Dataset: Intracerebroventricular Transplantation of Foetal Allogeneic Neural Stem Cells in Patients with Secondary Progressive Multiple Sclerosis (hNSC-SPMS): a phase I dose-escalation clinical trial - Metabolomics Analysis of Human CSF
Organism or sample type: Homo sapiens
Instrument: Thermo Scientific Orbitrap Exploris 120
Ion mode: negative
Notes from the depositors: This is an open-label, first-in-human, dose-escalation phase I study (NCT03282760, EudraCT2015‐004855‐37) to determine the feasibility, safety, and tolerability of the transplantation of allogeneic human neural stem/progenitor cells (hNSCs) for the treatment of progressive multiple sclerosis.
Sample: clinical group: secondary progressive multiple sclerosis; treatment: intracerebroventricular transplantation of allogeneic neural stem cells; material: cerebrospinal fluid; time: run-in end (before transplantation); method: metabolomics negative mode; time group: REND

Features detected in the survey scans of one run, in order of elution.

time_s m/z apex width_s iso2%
203 642.576 1.3e5 2 -
203 831.693 1.2e5 1 -
203 874.652 8.5e4 2 -
203 325.184 6.5e5 17 -
203 519.391 3.7e5 5 -
203 750.544 3.0e5 3 -
203 365.164 2.1e5 3 -
203 477.289 1.7e5 3 -
203 285.083 1.7e5 4 -
203 716.523 1.6e5 3 -
203 261.985 8.3e4 7 -
203 309.174 7.7e4 4 -
203 585.511 7.4e4 2 -
203 778.576 7.2e4 2 -
203 511.359 8.3e5 2 -
203 581.104 5.5e5 6 32
203 534.410 5.4e5 3 -
203 587.339 4.4e5 2 -
203 371.066 2.7e5 2 -
203 467.287 2.1e5 4 -
203 419.151 1.6e5 1 -
203 443.242 1.5e5 4 -
203 569.329 1.4e5 3 -
203 884.112 1.3e5 1 -
203 241.039 1.1e5 4 -
203 776.560 1.0e5 2 -
203 279.164 9.4e4 1 -
203 173.046 8.0e4 3 -
203 579.357 7.7e4 2 -
203 242.056 7.4e4 2 -
203 679.548 7.0e4 3 -
204 795.147 1.4e6 2 82
204 821.116 8.0e5 2 50
204 857.093 6.7e5 1 81
204 510.365 4.8e5 2 -
204 822.166 3.3e5 2 -
204 823.167 2.8e5 1 35
204 180.034 1.7e5 4 -
204 731.066 1.3e5 2 50
204 877.106 1.2e5 1 -
204 387.097 8.7e4 1 -
204 835.132 8.4e4 2 -
204 453.271 7.6e4 1 -
204 702.597 7.3e4 2 -
204 136.892 1.2e6 2 -
204 135.895 4.5e5 2 -
204 99.926 3.1e5 4 -
204 299.099 2.3e5 5 -
204 132.900 2.1e5 2 -
204 136.863 1.7e5 2 -
204 137.892 1.6e5 3 -
204 678.553 9.8e4 4 -
204 793.535 9.2e4 3 -
204 115.040 7.0e4 4 -
204 113.989 6.9e4 6 -
204 595.156 1.2e5 2 -
204 93.021 1.4e5 3 -
204 735.144 8.1e4 2 63
205 118.918 7.9e4 15 -
205 207.106 6.9e4 2 -
205 875.493 7.0e4 2 -
205 567.088 9.5e4 5 -
205 729.178 1.2e6 4 -
205 731.176 5.8e5 4 15
205 365.246 3.8e5 19 -
205 818.178 1.8e5 3 -
205 168.989 7.9e4 12 -
205 299.081 7.5e4 7 -
206 896.185 1.4e6 6 61
206 241.073 8.1e4 2 -
206 158.912 7.4e4 9 -
206 524.080 7.2e4 5 -
206 367.270 6.7e4 4 -
206 730.179 8.4e5 4 -
206 815.179 4.3e5 6 61
206 269.249 3.6e5 2 -
206 611.133 2.3e5 4 35
206 674.098 7.3e4 3 -
206 951.125 6.3e5 5 69
206 748.190 1.2e5 3 -
207 955.122 1.3e5 8 -
207 655.085 8.3e4 5 -
207 654.079 7.4e4 2 -
207 863.073 3.1e5 3 32
207 811.131 1.2e5 3 -
207 809.133 4.9e5 3 -
207 611.097 1.1e5 3 37
207 823.116 8.7e4 3 -
207 737.123 8.1e4 4 -
207 376.279 6.9e4 5 -
208 872.110 1.4e5 2 52
208 861.074 5.6e5 3 -
208 653.088 1.8e5 4 -
208 555.080 1.0e5 2 -
208 836.132 7.3e4 4 -
208 557.077 6.9e4 2 -
208 803.106 8.5e5 4 57
208 519.104 4.9e5 2 23
208 749.134 4.0e5 4 -
208 99.926 3.3e5 7 -
208 579.125 3.1e5 2 -
208 857.093 2.6e5 2 87
208 810.132 2.0e5 4 -
208 565.109 1.3e5 2 -
208 475.132 1.2e5 1 -
208 835.132 8.1e4 3 -
208 837.130 7.3e4 1 -
208 136.863 2.2e5 4 -
208 821.116 1.9e5 2 -
208 898.153 1.5e5 2 -
208 93.021 1.5e5 3 -
208 403.092 8.7e4 2 -
208 160.911 7.4e4 6 -
208 878.106 6.8e4 2 -
209 795.147 6.7e5 2 79
209 822.167 1.7e5 2 42
209 805.176 1.3e5 2 -
209 819.192 7.0e4 1 -
209 126.905 5.7e5 26 -
209 877.106 8.6e4 2 -
209 93.021 1.1e5 2 -
210 295.264 8.1e4 2 -
210 241.217 7.7e4 2 -
210 793.168 2.6e5 4 61
210 423.074 1.5e5 10 -
211 667.141 3.1e5 4 -
211 668.142 2.2e5 4 -
211 669.139 1.9e5 3 -
211 597.099 1.3e5 5 -
211 501.087 1.1e5 8 -
211 403.325 8.1e4 2 -
211 803.563 7.6e4 12 -
211 793.535 7.4e4 11 -
211 746.169 7.3e4 5 -
211 536.381 7.1e4 9 -
211 535.403 7.6e4 3 -
211 509.362 9.9e5 15 -
211 685.115 7.2e4 2 -
212 180.034 1.2e5 6 -
212 956.151 2.6e5 3 62
212 897.153 3.1e5 3 -
212 648.128 3.0e5 4 -
212 705.097 8.4e4 2 -
212 929.133 1.0e6 7 100
212 373.045 3.7e5 2 -
212 824.145 2.7e5 2 43
212 447.064 2.1e5 2 26
212 879.085 1.2e5 2 -
212 225.008 1.2e5 2 -
213 761.150 3.5e5 2 55
213 880.086 1.2e5 2 44
213 672.149 9.3e4 2 -
213 283.031 1.5e5 2 -
214 971.223 7.4e4 5 -
214 341.174 6.8e5 11 46
214 803.160 4.9e5 3 47
214 969.224 1.6e5 5 -
214 789.145 1.5e5 2 37
214 485.271 6.9e4 7 -
215 147.959 1.2e5 13 -
215 731.067 9.1e4 2 -
215 497.093 1.0e6 19 -
215 92.022 9.2e4 4 -
215 74.991 7.3e4 4 -
215 149.010 6.3e5 5 -
215 857.093 6.3e5 2 101
215 795.147 5.3e5 3 85
215 669.121 4.0e5 4 44
215 821.116 2.1e5 2 68
215 799.144 1.9e5 2 -
215 970.223 1.8e5 4 -
215 822.166 9.9e4 3 -
215 884.112 8.5e4 1 -
215 885.111 8.2e4 2 -
215 115.004 8.1e4 4 -
215 389.076 6.9e4 2 -
216 735.144 4.5e5 2 64
216 371.066 2.6e5 2 -
216 579.070 1.6e5 3 33
216 759.171 1.5e5 3 59
216 954.233 1.3e5 7 -
216 132.868 9.5e5 16 -
216 158.871 1.7e5 4 -
216 167.837 9.7e4 6 -
216 161.914 9.2e4 10 -
216 425.071 8.9e4 10 -
216 137.892 7.7e4 5 -
216 160.937 3.2e5 5 -
216 798.146 2.0e5 3 -
216 316.079 1.1e5 5 -
216 92.025 7.9e4 3 -
216 169.834 6.8e4 3 -
216 968.224 2.0e5 6 -
217 112.988 1.0e5 15 -
217 136.863 2.7e5 12 -
217 855.114 8.0e4 2 -
217 159.939 1.1e6 8 -
217 500.090 1.7e5 17 -
217 871.109 1.2e5 3 -
217 873.106 8.6e4 4 -
218 123.902 1.0e6 12 -
218 748.149 6.9e5 2 49
218 217.854 3.8e5 9 -
218 803.087 5.3e5 2 60
218 218.852 1.0e5 6 -
218 685.152 7.0e5 2 49
218 667.141 4.1e5 2 33
218 505.051 3.3e5 3 30
218 84.951 7.9e4 2 -
218 80.917 5.0e5 4 -
218 125.899 3.0e5 11 -
218 201.957 1.7e5 8 -
218 116.972 9.7e4 2 -
218 449.340 9.0e4 3 -
218 160.868 8.3e4 8 -
218 71.014 7.3e4 2 -
218 222.121 6.8e4 4 -
219 114.936 3.2e5 10 -
219 214.859 2.2e5 7 -
219 127.897 1.8e5 9 -
219 295.264 1.4e5 3 -
219 367.243 1.4e5 9 -
219 377.290 1.1e5 5 -
219 146.035 9.3e4 6 -
219 163.062 8.0e4 2 -
219 163.040 7.8e4 3 -
219 171.139 7.4e4 2 -
219 377.300 6.8e4 2 -
219 806.135 6.4e5 3 37
219 391.315 4.4e5 3 -
219 473.385 4.1e5 3 -
219 125.900 3.9e5 10 -
219 861.075 3.1e5 2 71
219 953.233 2.7e5 7 -
219 119.933 1.7e5 7 -
219 253.217 1.3e5 2 -
219 222.125 1.2e5 3 -
219 93.001 8.8e4 2 -
219 284.268 8.3e4 2 -
219 535.403 8.3e4 2 -
219 817.158 7.9e4 2 -
219 99.926 5.6e5 7 -
219 159.942 3.3e5 4 -
219 392.309 1.5e5 3 -
219 366.222 1.4e5 4 -
219 256.236 1.3e5 3 -
219 898.490 1.1e5 3 -
219 131.035 9.5e4 1 -
219 872.109 8.8e4 5 -
219 65.015 5.5e5 2 -
219 803.105 3.6e5 2 -
219 281.249 1.1e5 3 -
219 227.202 9.1e4 4 -
219 157.123 7.8e4 3 -
219 103.040 7.5e4 2 -
220 951.234 3.4e5 8 -
220 207.106 1.1e5 5 -
220 146.912 8.5e4 4 -
220 171.103 8.1e4 2 -
220 748.134 6.3e5 3 -
220 805.105 3.5e5 3 -
220 92.022 2.4e5 2 -
220 875.494 1.7e5 2 -
220 835.132 1.6e5 2 -
220 449.295 1.4e5 2 -
220 831.595 1.2e5 2 -
220 594.375 1.1e5 3 -
220 804.105 2.7e5 2 -
220 731.067 2.6e5 2 -
221 879.086 1.1e6 2 78
221 821.116 5.2e5 2 45
221 857.093 4.7e5 2 59
221 732.119 3.6e5 2 -
221 731.121 3.4e5 2 -
221 733.118 2.8e5 2 -
221 160.943 2.0e5 7 -
221 717.105 1.6e5 2 -
221 523.080 1.1e5 2 -
221 824.145 7.9e5 2 59
221 761.150 4.7e5 2 60
221 581.104 3.0e5 2 -
221 581.049 2.5e5 2 -
221 753.103 2.3e5 1 -
221 729.087 1.4e5 2 -
221 298.046 1.3e6 4 -
221 536.153 8.2e5 3 -
221 156.945 6.9e5 9 -
221 248.080 5.2e5 1 -
221 521.083 4.2e5 4 -
221 425.185 2.4e5 3 -
221 876.506 2.1e5 3 -
221 750.544 1.9e5 2 -
221 653.089 1.9e5 4 -
221 595.119 1.6e5 2 -
221 742.539 1.4e5 2 -
221 150.009 1.4e6 3 -
221 167.045 7.5e5 2 -
221 241.039 7.1e5 4 -
221 317.072 5.2e5 3 -
221 160.937 5.1e5 6 -
221 211.046 3.8e5 4 -
221 167.044 3.2e5 4 -
221 365.164 3.0e5 2 -
221 576.161 2.8e5 2 -
221 419.152 2.5e5 3 -
221 112.955 2.0e5 8 -
221 167.047 1.7e5 4 -
221 137.892 1.6e5 2 -
221 134.047 1.4e5 3 -
222 818.213 1.2e6 3 34
222 299.099 6.5e5 8 -
222 275.054 5.6e5 5 -
222 226.062 5.1e5 3 -
222 511.359 4.7e5 4 -
222 465.110 3.6e5 2 -
222 93.001 2.5e5 3 -
222 74.990 2.5e5 4 -
222 201.957 2.3e5 6 -
222 953.123 2.0e5 7 -
222 781.094 2.0e5 2 -
222 277.051 1.7e5 4 -
222 655.069 1.5e5 2 -
222 243.053 8.9e5 3 -
222 74.991 6.6e5 3 -
222 800.197 5.0e5 4 53
222 135.895 4.1e5 2 -
222 846.204 2.9e5 2 -
222 582.142 2.1e5 3 -
222 136.892 1.1e6 2 -
222 118.933 1.1e6 12 -
222 99.926 6.9e5 5 -
222 168.037 6.1e5 2 -
222 92.022 5.2e5 2 -
222 315.058 4.8e5 4 -
222 132.900 2.5e5 3 -
222 169.034 2.5e5 2 -
222 321.063 2.3e5 4 -
222 845.207 1.9e5 1 -
222 371.138 1.7e5 2 -
222 522.083 1.4e5 5 -
222 226.025 9.5e5 4 -
222 299.044 8.5e5 4 -
222 227.022 3.1e5 3 -
223 847.202 3.0e5 2 -
223 745.118 2.6e5 4 -
223 389.077 2.2e5 3 -
223 597.172 1.8e5 2 -
223 285.065 2.9e5 4 -
223 801.159 2.7e5 3 -
223 821.211 1.8e5 4 -
223 954.123 1.4e5 5 -
223 751.145 3.3e5 2 -
223 641.107 2.5e5 2 -
224 114.949 4.8e5 10 -
224 92.022 4.6e5 2 -
224 571.112 3.1e5 5 -
224 159.943 2.9e5 2 -
224 299.081 2.7e5 4 -
224 166.994 2.3e5 10 -
224 803.087 1.4e6 2 49
224 748.148 1.0e6 2 41
224 655.123 4.2e5 2 -
224 523.080 1.4e5 2 -
224 599.060 1.1e5 1 -
224 667.141 1.4e6 2 47
224 80.917 5.9e5 1 -
224 879.085 5.4e5 2 -
224 523.062 4.8e5 2 -
224 881.085 3.1e5 2 -
224 825.145 3.0e5 2 -
224 655.069 1.7e5 2 -
224 297.153 1.3e5 2 -
224 248.582 1.3e5 2 -
224 753.103 1.1e5 2 -
224 955.122 1.1e5 4 -
224 746.138 1.3e6 2 -
224 761.150 4.3e5 2 69
224 68.996 1.7e5 2 -
224 731.067 1.4e5 3 -
224 509.064 1.3e5 2 -
225 446.084 2.6e5 5 -
225 222.125 1.9e5 3 -
225 583.138 1.7e5 3 -
225 447.081 1.5e5 4 -
225 207.106 2.3e5 3 -
225 859.091 1.8e5 3 -
225 648.128 1.4e5 4 -
225 240.081 1.3e5 3 -
225 507.122 1.5e6 5 22
225 89.024 8.4e5 3 -
225 285.083 4.8e5 3 -
225 858.093 1.9e5 3 -
225 579.358 1.8e5 4 -
225 240.077 1.6e5 2 -
225 819.137 1.3e5 3 -
225 207.051 1.1e5 2 -
225 88.004 9.7e5 3 -
225 373.045 8.1e5 3 20
225 403.307 6.9e5 5 -
225 821.116 5.2e5 3 -
